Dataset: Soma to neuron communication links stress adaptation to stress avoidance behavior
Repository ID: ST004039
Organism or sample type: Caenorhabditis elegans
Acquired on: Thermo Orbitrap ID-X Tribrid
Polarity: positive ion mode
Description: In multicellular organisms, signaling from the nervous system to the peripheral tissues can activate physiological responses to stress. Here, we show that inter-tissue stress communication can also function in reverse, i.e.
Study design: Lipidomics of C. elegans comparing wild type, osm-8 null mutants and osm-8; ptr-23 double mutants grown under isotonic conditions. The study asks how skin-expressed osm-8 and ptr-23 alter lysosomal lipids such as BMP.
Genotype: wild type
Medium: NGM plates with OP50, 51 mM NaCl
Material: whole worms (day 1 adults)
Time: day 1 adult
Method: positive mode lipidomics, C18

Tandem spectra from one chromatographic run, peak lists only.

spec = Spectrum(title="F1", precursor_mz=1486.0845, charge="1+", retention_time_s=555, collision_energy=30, mz=[184.0730,663.9114,718.5500], rel_int=[1.000,0.031,0.045])

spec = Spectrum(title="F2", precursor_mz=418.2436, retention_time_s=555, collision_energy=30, mz=[54.8249,67.5243,88.1122,92.4239,107.7702,164.3345,245.8436], rel_int=[0.385,0.381,1.000,0.486,0.397,0.554,0.392])

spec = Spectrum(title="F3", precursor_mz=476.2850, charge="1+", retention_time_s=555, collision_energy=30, mz=[74.6490,78.0111,99.0441,121.6841,122.4870,142.4103,354.2073], rel_int=[0.828,0.752,1.000,0.839,0.928,0.920,0.874])

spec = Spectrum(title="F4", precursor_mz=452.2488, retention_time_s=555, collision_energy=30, mz=[55.5079,58.1429,61.4406,62.6175,65.8644,98.4622,107.9240,110.1888,190.0229,281.1309], rel_int=[0.848,0.909,0.994,0.988,0.888,1.000,0.947,0.929,0.962,0.916])

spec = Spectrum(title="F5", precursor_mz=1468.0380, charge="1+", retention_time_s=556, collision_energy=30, mz=[184.0732,219.2303,439.4320,560.6248], rel_int=[1.000,0.116,0.112,0.101])

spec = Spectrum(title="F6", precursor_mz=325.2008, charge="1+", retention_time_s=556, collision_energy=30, mz=[55.1227,55.5984,68.2401,75.6784,97.1844,116.6965], rel_int=[1.000,0.875,0.936,0.981,0.948,0.958])

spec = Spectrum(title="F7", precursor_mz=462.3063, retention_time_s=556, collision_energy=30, mz=[71.3702,88.1118,279.7158], rel_int=[0.690,1.000,0.685])

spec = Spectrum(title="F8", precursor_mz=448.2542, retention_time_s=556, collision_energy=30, mz=[63.0682,66.9079,88.1116,97.0649,256.2823], rel_int=[0.442,0.421,1.000,0.441,0.470])

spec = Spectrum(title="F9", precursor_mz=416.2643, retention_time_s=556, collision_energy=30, mz=[50.0627,75.8739,88.1120,260.2027,277.9985], rel_int=[0.562,0.505,1.000,0.574,0.601])

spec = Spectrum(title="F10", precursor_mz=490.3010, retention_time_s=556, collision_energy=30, mz=[73.8089,83.3821,88.1121,141.8709,149.0094,183.4129,328.6360], rel_int=[0.762,0.763,1.000,0.838,0.759,0.846,0.722])

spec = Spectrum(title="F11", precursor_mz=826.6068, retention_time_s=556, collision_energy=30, mz=[184.0733,450.1348,515.7704,768.5586], rel_int=[1.000,0.033,0.037,0.057])

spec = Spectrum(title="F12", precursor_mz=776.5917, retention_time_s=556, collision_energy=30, mz=[115.6127,184.0733,509.0302,568.8087], rel_int=[0.078,1.000,0.092,0.086])

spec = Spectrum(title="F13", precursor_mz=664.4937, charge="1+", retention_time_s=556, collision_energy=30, mz=[119.0858,126.8634,192.6918,238.5096], rel_int=[0.989,0.932,0.854,1.000])

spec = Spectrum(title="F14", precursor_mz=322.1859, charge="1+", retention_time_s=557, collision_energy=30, mz=[56.4751,158.1415,239.8091,319.0300], rel_int=[0.872,1.000,0.813,0.854])

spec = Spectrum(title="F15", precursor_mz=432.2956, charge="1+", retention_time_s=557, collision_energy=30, mz=[58.0894,88.1120,299.7686,351.4229], rel_int=[0.310,1.000,0.316,0.297])

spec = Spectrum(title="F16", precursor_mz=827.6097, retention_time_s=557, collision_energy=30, mz=[100.0488,146.9817,184.0731,185.0759,394.2714,623.5048,645.4871,769.4722], rel_int=[0.040,0.616,0.791,0.099,0.046,0.120,1.000,0.222])

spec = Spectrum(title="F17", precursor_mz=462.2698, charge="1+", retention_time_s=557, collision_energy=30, mz=[54.9082,88.1118,113.0602,134.1783,277.8703,324.8908,384.0397,390.4151], rel_int=[0.594,1.000,0.740,0.607,0.565,0.542,0.553,0.604])

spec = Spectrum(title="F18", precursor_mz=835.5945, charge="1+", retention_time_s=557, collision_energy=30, mz=[125.0003,184.0732,185.0766,186.0776], rel_int=[0.038,1.000,0.311,0.158])

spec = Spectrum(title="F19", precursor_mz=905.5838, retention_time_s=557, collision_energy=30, mz=[100.1341,217.1618,481.3501,670.1874], rel_int=[0.912,0.925,0.987,1.000])

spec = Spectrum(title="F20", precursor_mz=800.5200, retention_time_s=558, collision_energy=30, mz=[89.3686,109.3563,130.0276,184.0741], rel_int=[0.307,0.308,0.335,1.000])

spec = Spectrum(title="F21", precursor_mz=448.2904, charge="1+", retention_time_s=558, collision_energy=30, mz=[74.9377,75.7449,88.1121,354.6166], rel_int=[0.466,0.457,1.000,0.511])

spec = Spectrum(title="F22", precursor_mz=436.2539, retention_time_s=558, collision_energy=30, mz=[58.4678,97.0648,117.2385,149.0231,151.8227], rel_int=[0.257,0.335,0.265,1.000,0.302])

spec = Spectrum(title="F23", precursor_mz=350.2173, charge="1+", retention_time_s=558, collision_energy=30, mz=[51.9272,74.5398,80.3103,101.1367,147.2383,231.4765,240.5450,326.0817], rel_int=[1.000,0.805,0.764,0.877,0.806,0.780,0.839,0.804])

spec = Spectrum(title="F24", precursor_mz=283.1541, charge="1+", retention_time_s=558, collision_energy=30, mz=[67.8113,78.2579,146.9087,168.3065], rel_int=[1.000,0.877,0.885,0.876])

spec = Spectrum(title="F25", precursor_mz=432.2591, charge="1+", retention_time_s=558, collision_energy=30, mz=[57.3874,88.1118], rel_int=[0.725,1.000])

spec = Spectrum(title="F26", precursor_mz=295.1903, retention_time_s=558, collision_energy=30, mz=[80.2431,83.9418,229.6197], rel_int=[0.931,0.932,1.000])

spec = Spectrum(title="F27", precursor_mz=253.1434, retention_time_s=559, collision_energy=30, mz=[73.1923,74.5839,74.9402,82.3209,115.0759,204.3605], rel_int=[0.893,0.701,0.843,0.837,1.000,0.846])

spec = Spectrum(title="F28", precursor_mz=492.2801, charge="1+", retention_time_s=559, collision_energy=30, mz=[113.8225,130.0240,162.2444,194.6303,210.7135], rel_int=[0.817,0.952,1.000,0.799,0.870])

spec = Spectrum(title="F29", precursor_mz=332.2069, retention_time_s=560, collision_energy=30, mz=[52.6694,53.4447,58.2032,72.7864,79.1599,123.0804], rel_int=[0.704,0.790,0.701,0.772,0.804,1.000])

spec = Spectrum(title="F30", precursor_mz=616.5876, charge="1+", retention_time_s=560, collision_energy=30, mz=[96.9637,116.3088,434.3582,450.7416], rel_int=[0.900,0.894,1.000,0.917])

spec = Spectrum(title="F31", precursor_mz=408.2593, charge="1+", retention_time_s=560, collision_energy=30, mz=[57.0701,83.0855,95.0852,109.1009,137.1338,189.9133,202.8067,364.3689], rel_int=[0.523,0.598,1.000,0.581,0.482,0.482,0.502,0.494])

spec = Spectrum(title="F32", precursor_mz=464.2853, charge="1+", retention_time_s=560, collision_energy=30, mz=[51.2472,122.0543,161.1287,180.6868,182.5823], rel_int=[0.880,0.911,1.000,0.959,0.950])

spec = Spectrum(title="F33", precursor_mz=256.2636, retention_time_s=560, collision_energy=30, mz=[56.0339,92.9167,181.0848,183.1230,253.8644,256.2629], rel_int=[0.152,0.219,0.169,0.159,0.160,1.000])

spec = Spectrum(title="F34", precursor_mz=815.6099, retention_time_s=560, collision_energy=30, mz=[146.8097,146.9816,168.8497,184.0724,193.7764,601.5289,633.4858,664.4511,713.1779], rel_int=[0.177,0.533,0.178,1.000,0.160,0.191,0.534,0.181,0.161])

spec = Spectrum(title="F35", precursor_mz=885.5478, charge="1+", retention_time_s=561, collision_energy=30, mz=[154.0095,184.0733,341.3051,625.5208], rel_int=[0.094,1.000,0.410,0.356])

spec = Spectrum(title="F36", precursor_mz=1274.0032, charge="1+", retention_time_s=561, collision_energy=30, mz=[145.1173,184.0733,524.8054], rel_int=[0.085,1.000,0.083])

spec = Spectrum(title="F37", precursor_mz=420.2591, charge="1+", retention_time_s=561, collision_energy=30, mz=[51.6511,57.4527,85.5185,119.1427,140.6704,149.5850,183.6084,228.3085,265.5058,408.2637], rel_int=[0.746,0.919,0.890,0.975,0.851,0.872,0.908,0.889,0.807,1.000])

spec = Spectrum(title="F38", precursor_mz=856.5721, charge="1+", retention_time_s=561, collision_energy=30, mz=[146.9815,184.0736,351.3191,562.0330,651.5322,672.5084,673.5095,797.5052,856.5749], rel_int=[1.000,0.512,0.090,0.091,0.192,0.467,0.905,0.198,0.181])

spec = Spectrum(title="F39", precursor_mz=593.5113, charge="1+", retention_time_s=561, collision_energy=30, mz=[108.9305,259.2014,262.1979,282.7899,295.0164,593.5103], rel_int=[0.075,0.085,0.081,0.122,0.078,1.000])

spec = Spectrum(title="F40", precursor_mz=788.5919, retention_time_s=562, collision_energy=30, mz=[184.0732,308.3503,679.1817,712.9453], rel_int=[1.000,0.112,0.119,0.107])

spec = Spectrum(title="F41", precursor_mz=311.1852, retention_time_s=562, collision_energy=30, mz=[54.6663,86.0833,109.1011,116.9722,213.5344], rel_int=[0.795,0.812,1.000,0.734,0.837])

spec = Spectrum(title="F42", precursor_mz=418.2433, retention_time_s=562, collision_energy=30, mz=[150.9019,213.8790,230.9738,390.1591], rel_int=[0.921,1.000,0.883,0.934])

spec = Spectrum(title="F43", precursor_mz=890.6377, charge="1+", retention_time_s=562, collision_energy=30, mz=[184.0731], rel_int=[1.000])

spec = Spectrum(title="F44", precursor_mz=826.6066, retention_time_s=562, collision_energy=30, mz=[184.0524,184.0732,768.5531], rel_int=[0.049,1.000,0.069])

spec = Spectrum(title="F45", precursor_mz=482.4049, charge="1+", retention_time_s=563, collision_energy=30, mz=[89.0595,101.0025,126.0098,133.0858], rel_int=[0.974,0.618,0.573,1.000])

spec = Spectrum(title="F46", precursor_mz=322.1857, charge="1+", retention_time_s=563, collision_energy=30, mz=[57.1221,67.4552,72.4918,83.0971,90.6810,92.4301,132.2187,135.4035,178.7273,180.5531,180.5742,206.5054,225.5391,297.2749], rel_int=[0.845,0.800,0.856,0.835,0.935,0.785,0.837,0.875,0.901,0.816,0.993,1.000,0.901,0.827])

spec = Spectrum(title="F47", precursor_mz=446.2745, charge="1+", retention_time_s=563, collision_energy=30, mz=[52.1887,88.1116,130.1304,149.5607,175.4895], rel_int=[0.743,1.000,0.828,0.922,0.736])

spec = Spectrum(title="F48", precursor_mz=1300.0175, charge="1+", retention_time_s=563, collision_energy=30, mz=[184.0739,234.7894,269.7993,310.2204], rel_int=[1.000,0.287,0.301,0.333])

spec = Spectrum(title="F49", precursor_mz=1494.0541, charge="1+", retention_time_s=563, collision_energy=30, mz=[184.0732,548.6143,620.1683,720.5331,806.5789], rel_int=[1.000,0.080,0.086,0.094,0.100])

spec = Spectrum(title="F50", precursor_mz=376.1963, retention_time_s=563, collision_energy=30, mz=[56.0863,99.0436,102.9833,324.3064], rel_int=[1.000,0.962,0.890,0.742])

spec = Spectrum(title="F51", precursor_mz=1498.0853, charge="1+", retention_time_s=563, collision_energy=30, mz=[184.0732,730.5392,768.5597], rel_int=[1.000,0.042,0.044])

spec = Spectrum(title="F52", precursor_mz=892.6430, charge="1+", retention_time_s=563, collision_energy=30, mz=[112.3184,143.1990,184.0735,444.5872,581.2208,631.6106], rel_int=[0.232,0.241,1.000,0.250,0.321,0.247])

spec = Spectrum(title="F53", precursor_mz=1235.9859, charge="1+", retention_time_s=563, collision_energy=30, mz=[184.0741,891.0604,925.7094], rel_int=[1.000,0.328,0.248])

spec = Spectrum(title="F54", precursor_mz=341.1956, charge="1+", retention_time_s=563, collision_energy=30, mz=[97.0646,113.8152,160.2110,317.6187], rel_int=[0.960,1.000,0.833,0.745])

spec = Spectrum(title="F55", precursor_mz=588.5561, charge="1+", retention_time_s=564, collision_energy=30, mz=[63.4126,97.1011,116.2977,131.6129,251.2346,294.3731], rel_int=[0.806,1.000,0.714,0.801,0.852,0.712])

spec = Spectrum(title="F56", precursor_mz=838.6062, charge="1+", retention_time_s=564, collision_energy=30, mz=[184.0732,566.9808,780.5562], rel_int=[1.000,0.032,0.056])

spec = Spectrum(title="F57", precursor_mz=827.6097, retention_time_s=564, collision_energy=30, mz=[146.9817,184.0731,185.0761,339.2905,487.2212,623.5057,645.4854,769.4752], rel_int=[0.605,0.575,0.042,0.055,0.032,0.118,1.000,0.211])

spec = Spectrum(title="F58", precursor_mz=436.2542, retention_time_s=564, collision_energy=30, mz=[59.7803,65.0137,90.6616,149.0232,224.1382,275.6391], rel_int=[0.630,0.575,0.716,1.000,0.660,0.650])

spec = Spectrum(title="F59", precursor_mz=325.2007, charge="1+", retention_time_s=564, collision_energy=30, mz=[88.9058,107.9559,216.0132,280.4449], rel_int=[1.000,0.883,0.871,0.962])

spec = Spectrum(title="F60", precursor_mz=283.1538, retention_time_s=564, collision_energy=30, mz=[64.9002,76.9486,163.1078,169.0781,179.0256], rel_int=[0.874,0.812,0.882,0.840,1.000])

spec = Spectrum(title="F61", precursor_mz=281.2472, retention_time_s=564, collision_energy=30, mz=[56.9350,117.0386,206.8133,228.2883], rel_int=[0.893,0.965,0.974,1.000])

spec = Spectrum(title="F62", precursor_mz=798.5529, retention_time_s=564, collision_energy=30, mz=[86.0963,146.9824,184.0733,185.0770,186.0809,607.4709], rel_int=[0.095,0.118,1.000,0.155,0.073,0.080])

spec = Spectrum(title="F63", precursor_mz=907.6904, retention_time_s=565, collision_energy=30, mz=[184.0738,315.5790,585.5329,783.4066], rel_int=[1.000,0.596,0.629,0.560])

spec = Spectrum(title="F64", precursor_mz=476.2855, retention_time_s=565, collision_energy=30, mz=[100.7733,112.9098,157.6753,157.6993,239.5750,447.5297], rel_int=[0.871,0.908,0.820,0.849,1.000,0.758])

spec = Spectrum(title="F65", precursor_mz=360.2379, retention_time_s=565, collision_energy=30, mz=[68.9556,99.8386,145.2807,148.1225,228.1564], rel_int=[0.868,1.000,0.974,0.985,0.940])

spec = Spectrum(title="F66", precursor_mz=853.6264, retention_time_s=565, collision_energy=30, mz=[146.9821,184.0739,253.2891,671.5013,795.5027], rel_int=[0.679,0.631,0.183,1.000,0.244])

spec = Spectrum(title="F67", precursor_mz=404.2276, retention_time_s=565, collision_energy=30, mz=[55.7126,57.1982,60.6956,80.9761,269.4634,321.5724], rel_int=[0.845,0.897,0.842,0.896,0.891,1.000])

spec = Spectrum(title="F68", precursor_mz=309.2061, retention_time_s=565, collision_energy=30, mz=[66.2107,226.9858], rel_int=[1.000,0.860])

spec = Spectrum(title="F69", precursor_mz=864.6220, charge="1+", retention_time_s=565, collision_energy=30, mz=[184.0731,806.5741], rel_int=[1.000,0.052])

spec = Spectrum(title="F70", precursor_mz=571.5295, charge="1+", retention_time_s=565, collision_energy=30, mz=[71.0857,89.0601,133.0859,153.1380,177.9842,264.7021,285.2791,329.8092,440.2748], rel_int=[0.959,0.910,0.938,0.930,0.911,0.830,0.884,1.000,0.902])

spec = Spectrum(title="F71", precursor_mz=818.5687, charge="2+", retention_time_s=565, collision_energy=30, mz=[184.0731,818.5693], rel_int=[1.000,0.053])

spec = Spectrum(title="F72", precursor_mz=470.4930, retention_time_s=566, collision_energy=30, mz=[57.2902,61.1010,63.2398,121.8985,142.5535,267.8481], rel_int=[0.857,0.996,0.829,0.795,1.000,0.844])

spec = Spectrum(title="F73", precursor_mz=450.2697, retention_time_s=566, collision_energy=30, mz=[56.0021,57.8554,62.2001,95.4413,130.8774,330.5374], rel_int=[1.000,0.981,0.865,0.797,0.910,0.839])

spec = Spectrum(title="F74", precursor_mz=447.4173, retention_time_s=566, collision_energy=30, mz=[51.2642,75.0432,92.4207,146.6571,272.9267,378.6487], rel_int=[0.823,0.934,1.000,0.906,0.975,0.894])

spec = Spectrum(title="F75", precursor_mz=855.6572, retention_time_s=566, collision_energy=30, mz=[146.9817,184.0732,557.4683,672.5065], rel_int=[0.913,0.192,0.166,1.000])

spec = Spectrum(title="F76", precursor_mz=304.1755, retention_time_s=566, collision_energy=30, mz=[59.5680,70.3066,236.4340,237.8095,273.9383,277.9973], rel_int=[1.000,0.835,0.822,0.971,0.859,0.984])

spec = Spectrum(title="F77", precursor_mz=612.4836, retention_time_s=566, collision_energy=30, mz=[88.9575,101.8652,116.8554,165.8470,341.7419,368.3532,396.7630,612.4832], rel_int=[0.204,0.242,0.199,0.225,0.206,1.000,0.205,0.317])

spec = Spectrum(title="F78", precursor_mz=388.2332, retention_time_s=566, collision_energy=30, mz=[54.5980,63.2563,68.4142,178.0831,325.9084], rel_int=[0.899,0.784,0.866,0.740,1.000])

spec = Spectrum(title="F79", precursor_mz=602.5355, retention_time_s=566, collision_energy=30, mz=[66.9269,142.9174,243.2042,290.1635], rel_int=[0.911,0.840,1.000,0.809])

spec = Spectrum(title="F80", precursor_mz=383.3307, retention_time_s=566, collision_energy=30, mz=[52.9051,68.7014,323.0999,383.3315], rel_int=[0.305,0.290,0.426,1.000])

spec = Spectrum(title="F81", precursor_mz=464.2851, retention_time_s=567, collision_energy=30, mz=[91.8758,201.0485,247.0194,285.6867], rel_int=[1.000,0.968,0.931,0.951])

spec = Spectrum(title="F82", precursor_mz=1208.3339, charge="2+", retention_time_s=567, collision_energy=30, mz=[184.0733,193.4111,524.3175,645.4839,678.9227,828.5499], rel_int=[1.000,0.079,0.167,0.177,0.095,0.145])

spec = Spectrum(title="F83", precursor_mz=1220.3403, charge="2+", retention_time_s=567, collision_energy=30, mz=[167.6327,184.0729,281.7450,504.3419,524.3143,645.4860,646.4913,769.4762,806.5762,828.5509,829.5610,1331.4459,1863.7717,2381.2588], rel_int=[0.049,1.000,0.053,0.059,0.170,0.322,0.151,0.204,0.136,0.213,0.067,0.053,0.065,0.058])

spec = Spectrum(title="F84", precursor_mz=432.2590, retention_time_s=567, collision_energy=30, mz=[85.6108,90.5262,121.1012,141.7457,172.7958,189.5270,220.7118,275.2918], rel_int=[0.825,0.934,0.794,0.820,0.890,0.851,0.851,1.000])

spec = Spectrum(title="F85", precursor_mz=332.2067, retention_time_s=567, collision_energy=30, mz=[56.1766,60.6454,116.1263,122.4025,179.3018,190.3213], rel_int=[0.794,0.878,0.885,0.755,0.716,1.000])

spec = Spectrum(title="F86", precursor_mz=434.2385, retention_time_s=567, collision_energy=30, mz=[54.7277,55.8418,78.0574,86.5075,202.7022,231.5288], rel_int=[0.952,0.803,0.842,0.823,0.781,1.000])

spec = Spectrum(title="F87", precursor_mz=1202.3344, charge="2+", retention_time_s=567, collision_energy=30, mz=[184.0733,184.3186,219.6242,326.7876,379.0398,419.7958,521.9169,769.4672,1065.4797,1392.9308,1868.0140,1927.1373], rel_int=[1.000,0.164,0.135,0.146,0.150,0.148,0.130,0.146,0.142,0.146,0.158,0.148])

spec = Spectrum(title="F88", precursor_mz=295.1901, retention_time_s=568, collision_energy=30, mz=[58.3824,216.8589], rel_int=[0.910,1.000])

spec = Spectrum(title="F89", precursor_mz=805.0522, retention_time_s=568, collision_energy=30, mz=[86.0962,184.0731,621.4737], rel_int=[0.051,1.000,0.032])

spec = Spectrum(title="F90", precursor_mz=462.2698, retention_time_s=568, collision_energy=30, mz=[77.0366,78.6677,81.4808,107.5918,110.1943,135.0695,449.4890], rel_int=[0.833,0.871,0.958,0.843,1.000,0.988,0.948])

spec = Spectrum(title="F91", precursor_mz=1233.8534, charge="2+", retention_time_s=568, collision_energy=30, mz=[305.8723,462.3622,505.2461,644.6896,744.6823], rel_int=[0.828,1.000,0.851,0.891,0.821])
